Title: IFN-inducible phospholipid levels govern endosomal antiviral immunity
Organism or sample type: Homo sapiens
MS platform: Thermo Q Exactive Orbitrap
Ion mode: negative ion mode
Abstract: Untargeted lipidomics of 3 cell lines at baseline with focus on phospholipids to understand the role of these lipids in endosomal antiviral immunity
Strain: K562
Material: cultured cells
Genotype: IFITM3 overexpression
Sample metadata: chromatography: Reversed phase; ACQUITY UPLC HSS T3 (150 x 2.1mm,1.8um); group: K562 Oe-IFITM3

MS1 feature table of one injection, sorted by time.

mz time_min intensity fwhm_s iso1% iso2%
445.212 10.35 5.5e4 7 - -
671.524 10.35 5.5e4 6 - -
607.428 10.35 5.3e4 6 - -
201.889 10.35 5.1e4 6 - -
450.247 10.35 5.1e4 7 - -
447.272 10.35 4.8e4 6 - -
419.241 10.35 4.7e4 8 19 -
367.227 10.35 4.3e4 7 - -
446.210 10.35 3.9e4 7 - -
561.225 10.35 3.6e4 47 39 -
381.242 10.35 3.6e4 6 - -
309.281 10.44 3.8e4 8 - -
459.329 10.49 2.1e6 8 34 6
505.335 10.49 2.1e5 8 41 9
743.602 10.49 4.5e4 10 50 -
543.362 10.68 6.4e4 9 39 -
519.350 10.68 5.6e4 6 41 -
517.371 10.70 4.2e4 6 - -
475.324 10.78 3.3e4 15 - -
883.539 10.81 5.4e4 13 51 -
397.334 10.90 3.0e5 6 28 -
297.281 10.90 4.6e4 8 23 -
505.335 11.01 5.9e5 10 37 6
519.350 11.01 3.6e5 8 35 8
522.325 11.01 2.6e5 7 42 10
543.362 11.01 1.2e5 7 42 -
619.313 11.01 3.4e4 4 - -
728.564 11.15 5.4e4 58 58 -
885.554 11.22 5.4e5 7 50 -
411.350 11.22 7.4e4 7 27 -
911.570 11.22 6.8e4 7 45 22
425.366 11.22 4.7e4 7 - -
835.539 11.25 4.7e4 11 48 -
459.329 11.29 1.3e6 10 33 5
861.554 11.34 1.4e5 11 46 12
747.523 11.34 9.3e4 6 45 -
337.313 11.38 7.7e4 6 23 -
311.297 11.41 3.4e5 6 23 -
887.570 11.43 1.4e5 14 50 16
225.927 11.43 3.3e4 122 - -
313.176 11.45 3.3e4 281 - -
424.179 11.48 8.1e4 268 - -
325.186 11.55 1.4e6 295 - -
340.205 11.57 2.2e5 295 - -
515.392 11.59 1.2e5 10 44 -
311.170 11.62 1.6e6 295 - -
450.317 11.62 7.6e4 89 - -
367.246 11.62 5.3e4 374 - -
382.132 11.64 5.2e4 289 - -
326.189 11.66 2.7e5 295 - -
378.278 11.66 1.3e5 384 - -
327.182 11.66 6.3e4 278 - -
583.355 11.69 5.3e4 108 - -
231.944 11.69 3.8e4 262 - -
699.481 11.71 2.1e5 26 57 17
341.197 11.71 5.0e4 284 - -
705.556 11.71 3.4e4 175 48 -
863.570 11.73 1.7e5 14 53 11
569.339 11.73 8.3e4 95 - -
250.146 11.73 4.4e4 7 - -
245.896 11.76 3.7e5 89 4 14
1175.783 11.76 2.1e5 4 75 -
313.166 11.76 7.4e4 284 - -
190.859 11.76 5.7e4 132 - -
243.900 11.78 9.4e5 89 - -
506.380 11.78 2.0e5 142 - -
586.330 11.78 1.4e5 91 41 16
410.164 11.78 1.1e5 281 - -
497.170 11.78 8.5e4 288 - -
759.503 11.78 5.7e4 24 - -
209.949 11.78 5.1e4 79 - -
150.067 11.78 5.0e4 36 - -
218.877 11.78 4.5e4 109 - -
153.103 11.78 3.5e4 99 - -
425.366 11.80 3.0e5 6 28 -
463.330 11.80 1.7e5 98 - -
244.898 11.80 8.8e4 115 - -
216.881 11.80 8.4e4 113 - -
775.553 11.80 6.8e4 7 50 -
217.879 11.80 6.5e4 118 - -
762.478 11.80 5.1e4 26 - -
377.275 11.83 5.8e5 390 - -
449.314 11.83 2.6e5 98 - -
192.856 11.83 3.9e4 125 - -
297.154 11.85 5.9e5 293 - -
417.213 11.85 3.3e4 285 - -
396.148 11.87 1.3e5 283 16 -
889.585 11.87 5.8e4 15 52 -
325.313 11.87 4.6e4 7 - -
481.333 11.87 4.5e4 139 - -
655.395 11.87 3.4e4 154 59 -
312.174 11.90 3.0e5 294 - -
507.376 11.90 4.2e4 116 - -
447.136 11.90 3.4e4 262 - -
298.158 11.92 1.1e5 292 - -
493.360 11.92 7.0e4 135 32 -
491.362 11.94 1.0e6 139 - -
700.417 11.94 1.1e5 252 52 -
658.370 11.94 8.3e4 174 53 -
464.333 11.94 5.4e4 97 - -
180.034 11.97 5.7e4 263 - -
684.429 11.99 4.3e4 243 - -
505.377 12.06 6.2e5 141 - -
492.364 12.06 3.5e5 141 - -
265.149 12.06 6.6e4 293 - -
697.442 12.06 4.6e4 241 - -
445.356 12.06 4.6e4 138 31 -
555.223 12.06 3.6e4 251 - -
605.449 12.06 3.4e4 179 - -
207.012 12.06 3.4e4 268 - -
508.352 12.08 1.3e5 161 - -
439.381 12.10 1.2e5 7 30 -
745.487 12.10 9.6e4 14 59 -
759.503 12.10 6.9e4 13 59 -
977.771 12.13 4.4e4 6 75 -
641.379 12.15 5.5e4 171 - -
161.913 12.15 3.9e4 162 - -
865.592 12.22 3.8e4 38 - -
509.354 12.24 4.3e4 159 - -
639.487 12.24 3.2e4 8 - -
805.627 12.27 9.0e4 234 - -
654.582 12.31 3.2e4 11 40 -
339.328 12.36 2.2e5 7 28 -
691.541 12.38 3.6e4 176 - -
822.618 12.41 1.1e5 243 - -
823.620 12.48 6.8e4 241 - -
637.420 12.50 3.5e4 231 - -
653.503 12.50 3.3e4 8 42 -
720.501 12.54 4.3e4 11 44 -
819.643 12.71 6.6e4 234 - -
806.630 12.71 6.3e4 234 - -
453.397 12.73 1.1e5 7 30 -
763.580 12.73 3.3e4 237 - -
353.344 12.89 9.9e4 7 25 -
761.586 12.89 8.7e4 22 46 -
764.559 12.89 4.2e4 21 45 -
692.623 12.92 6.4e4 11 59 -
747.570 12.94 1.9e5 24 50 12
709.614 12.94 8.5e4 11 43 -
197.852 12.96 7.9e4 196 - -
764.527 12.96 7.6e4 25 51 15
369.161 12.99 9.1e4 303 21 -
255.074 12.99 6.7e4 296 - -
269.089 12.99 6.2e4 310 - -
174.829 12.99 3.7e4 130 - -
170.833 13.01 1.5e5 211 - -
172.830 13.01 8.4e4 160 - -
683.427 13.01 7.7e4 245 - -
209.067 13.01 6.0e4 308 - -
401.133 13.01 4.7e4 279 29 -
780.570 13.01 4.5e4 222 - -
199.850 13.01 3.4e4 186 - -
721.454 13.01 3.3e4 240 57 -
195.855 13.03 6.5e4 197 - -
327.114 13.03 3.6e4 277 - -
168.836 13.06 9.9e4 212 - -
667.519 13.06 6.2e4 8 39 -
467.413 13.08 4.0e4 8 - -
740.527 13.12 4.3e4 22 50 24
802.565 13.15 7.3e4 32 49 -
816.582 13.15 3.5e4 42 43 -
748.532 13.24 8.3e4 31 46 -
722.517 13.24 6.5e4 15 42 -
828.580 13.24 4.9e4 33 - -
681.535 13.33 4.0e4 8 39 -
599.503 13.47 7.9e4 7 38 -
582.513 13.47 7.3e4 7 33 -
596.529 13.47 3.3e4 7 - -
367.360 13.50 3.6e5 8 26 -
792.559 13.68 7.5e4 18 50 15
766.543 13.75 1.1e5 18 55 13
160.939 13.79 4.4e4 319 - -
481.428 13.86 7.1e4 8 36 -
381.376 13.93 1.1e5 8 24 -
584.529 13.93 4.6e4 7 - -
601.519 13.93 4.5e4 8 37 -
711.630 13.95 4.2e4 11 51 -
694.639 13.97 3.6e4 11 48 -
716.527 14.00 8.5e4 17 43 -
820.646 14.02 4.2e4 240 - -
695.550 14.04 5.5e4 8 36 -
742.543 14.09 1.4e5 25 43 15
819.598 14.14 6.1e4 43 - -
804.580 14.18 2.2e5 36 45 14
598.520 14.18 5.9e4 7 38 -
581.529 14.18 4.5e4 7 44 -
818.596 14.25 1.2e5 42 - -
830.596 14.25 8.8e4 39 49 -
844.611 14.25 5.0e4 35 47 -
821.570 14.25 4.2e4 33 - -
323.155 14.30 5.5e4 310 - -
215.010 14.32 4.4e4 332 - -
379.158 14.35 9.9e4 285 - -
750.548 14.37 6.5e4 17 50 16
776.564 14.37 5.0e4 18 47 65
920.717 14.41 3.8e4 224 54 -
627.535 14.53 4.7e4 6 - -
700.532 14.71 5.6e4 21 47 -
395.391 14.73 1.1e5 8 32 -
168.989 14.73 5.5e4 313 - -
878.670 14.75 3.3e4 227 - -
726.548 14.82 3.4e4 28 47 -
629.551 14.98 2.6e5 7 43 10
612.560 14.98 2.2e5 7 38 8
626.576 14.98 1.1e5 7 46 -
602.531 14.98 4.5e4 7 33 -
168.002 15.02 8.9e4 159 - -
365.142 15.02 3.5e4 227 - -
421.205 15.07 3.4e4 276 - -
393.174 15.13 1.2e5 283 - -
407.189 15.13 1.0e5 284 - -
744.559 15.17 1.3e5 20 47 12
877.667 15.17 4.0e4 229 - -
919.715 15.22 5.1e4 227 - -
832.612 15.26 4.8e4 12 48 -
243.954 15.29 6.7e4 10 - -
184.938 15.29 4.7e4 8 - -
158.975 15.31 2.6e6 10 3 3
202.988 15.31 3.7e5 6 - -
234.977 15.31 3.6e5 6 6 39
204.941 15.31 3.5e5 7 - -
276.993 15.31 3.0e5 4 - -
159.975 15.31 2.9e5 10 8 -
217.004 15.31 2.8e5 4 - -
235.975 15.31 2.6e5 6 - -
341.111 15.31 2.3e5 6 - -
157.012 15.31 2.2e5 4 - -
202.940 15.31 2.2e5 7 - -
201.941 15.31 2.2e5 7 4 62
198.942 15.31 2.1e5 7 - -
358.997 15.31 2.0e5 4 - -
177.968 15.31 1.8e5 4 - -
194.989 15.31 1.7e5 4 - -
174.002 15.31 1.7e5 6 - -
188.972 15.31 1.7e5 4 - -
206.943 15.31 1.6e5 7 - -
174.955 15.31 1.5e5 8 - -
221.959 15.31 1.5e5 4 - -
220.961 15.31 1.4e5 6 - -
156.981 15.31 1.3e5 10 - -
200.940 15.31 1.2e5 7 - -
171.027 15.31 1.2e5 4 - -
291.009 15.31 1.2e5 6 - -
209.005 15.31 1.0e5 8 - -
207.943 15.31 8.6e4 4 - -
240.971 15.31 7.3e4 4 - -
370.952 15.31 6.9e4 4 - -
373.013 15.31 6.8e4 6 - -
161.885 15.31 6.8e4 7 - -
222.956 15.31 6.7e4 4 - -
387.117 15.31 6.3e4 4 - -
163.952 15.31 6.1e4 17 - -
452.956 15.31 6.1e4 4 - -
302.964 15.31 5.9e4 4 - -
159.885 15.31 5.4e4 7 - -
208.951 15.31 4.7e4 4 - -
182.964 15.31 4.4e4 6 - -
226.955 15.31 4.1e4 4 - -
303.963 15.31 4.1e4 7 - -
155.887 15.31 4.0e4 7 - -
242.968 15.31 3.7e4 4 - -
200.859 15.33 4.1e4 17 - -
198.898 15.36 3.2e5 6 - -
236.917 15.36 2.4e5 4 - -
174.041 15.36 2.3e5 6 - -
178.945 15.36 1.8e5 6 - -
158.939 15.36 1.7e5 6 - -
354.854 15.36 1.4e5 4 - -
274.881 15.36 1.3e5 7 - -
352.858 15.36 1.3e5 4 24 -
176.950 15.36 9.1e4 7 - -
156.943 15.36 8.3e4 4 - -
356.850 15.36 7.6e4 4 - -
201.893 15.36 7.0e4 4 - -
234.921 15.36 7.0e4 4 - -
165.019 15.36 6.7e4 8 - -
788.549 15.36 6.2e4 7 37 -
241.145 15.36 5.0e4 7 - -
199.897 15.36 5.0e4 6 - -
301.909 15.36 4.6e4 4 - -
316.891 15.36 4.3e4 4 - -
189.041 15.36 4.0e4 4 - -
196.886 15.36 3.8e4 11 - -
426.811 15.36 3.4e4 4 - -
254.866 15.36 3.3e4 8 - -
336.860 15.36 3.2e4 4 - -
196.902 15.38 2.5e5 8 - -
256.867 15.38 3.9e4 10 - -
197.902 15.38 3.6e4 7 - -
194.906 15.40 1.1e6 11 - -
195.906 15.40 1.7e5 11 - -
272.884 15.40 1.4e5 8 - -
350.840 15.40 1.3e5 8 11 33
348.839 15.40 9.5e4 8 - -
318.850 15.40 8.8e4 8 - -
347.840 15.40 8.7e4 8 - -
176.895 15.40 7.6e4 10 - -
315.850 15.40 6.4e4 8 - -
316.849 15.40 5.8e4 8 - -
192.912 15.40 5.7e4 11 - -
349.840 15.40 5.6e4 8 - -
314.849 15.40 4.1e4 8 - -
317.850 15.40 3.9e4 8 - -
154.947 15.40 3.4e4 12 - -
240.872 15.42 1.4e6 11 - -
238.871 15.42 1.0e6 10 - -
237.872 15.42 9.3e5 11 - -
234.873 15.42 8.8e5 11 - -
242.874 15.42 5.7e5 10 - -
236.871 15.42 5.7e5 10 - -
239.872 15.42 5.6e5 10 - -
272.862 15.42 4.7e5 11 - -
270.861 15.42 3.4e5 11 - -
269.862 15.42 3.1e5 11 - -
266.863 15.42 2.8e5 11 - -
274.864 15.42 1.9e5 11 - -
271.863 15.42 1.8e5 11 - -
268.861 15.42 1.8e5 11 - -
242.868 15.42 9.4e4 12 28 16
344.841 15.42 7.1e4 8 8 72
209.850 15.42 6.2e4 17 - -
210.849 15.42 6.2e4 17 - -
312.851 15.42 5.9e4 8 - -
241.871 15.42 5.8e4 11 - -
206.851 15.42 5.6e4 17 - -
208.849 15.42 4.7e4 17 - -
235.873 15.42 4.3e4 10 24 -
160.892 15.45 3.3e5 15 - -
159.894 15.45 3.1e5 15 - -
156.894 15.45 3.0e5 15 - -
180.859 15.45 2.0e5 16 - -
161.894 15.45 1.9e5 15 - -
158.893 15.45 1.8e5 11 - -
177.860 15.45 1.3e5 16 - -
178.859 15.45 1.3e5 15 - -
174.861 15.45 1.2e5 17 - -
212.850 15.45 9.2e4 17 - -
176.859 15.45 9.0e4 15 - -
182.862 15.45 7.9e4 17 - -
179.860 15.45 7.6e4 16 - -
182.857 15.45 6.4e4 16 - -
200.904 15.45 6.0e4 11 - -
194.883 15.45 4.4e4 18 - -
244.870 15.45 4.2e4 12 - -
180.856 15.45 4.1e4 17 - -
214.852 15.45 3.7e4 17 - -
179.857 15.45 3.7e4 16 - -
262.820 15.45 3.4e4 10 - -
162.893 15.47 4.7e5 15 - -
164.895 15.47 2.0e5 15 - -
204.904 15.47 1.5e5 12 - -
202.904 15.47 1.0e5 12 - -
201.905 15.47 9.5e4 12 - -
198.905 15.47 8.3e4 12 - -
203.905 15.47 6.0e4 12 - -
206.906 15.47 6.0e4 12 - -
282.959 15.47 5.2e4 57 - -
178.973 15.47 4.5e4 37 - -
161.885 15.47 4.0e4 15 - -
236.894 15.47 3.5e4 12 - -
187.889 15.47 3.3e4 13 - -
222.879 15.49 3.7e4 13 - -
338.990 15.52 1.1e5 11 6 -
190.888 15.52 5.2e4 13 - -
184.890 15.52 3.3e4 13 - -
264.953 15.54 5.4e4 11 - -
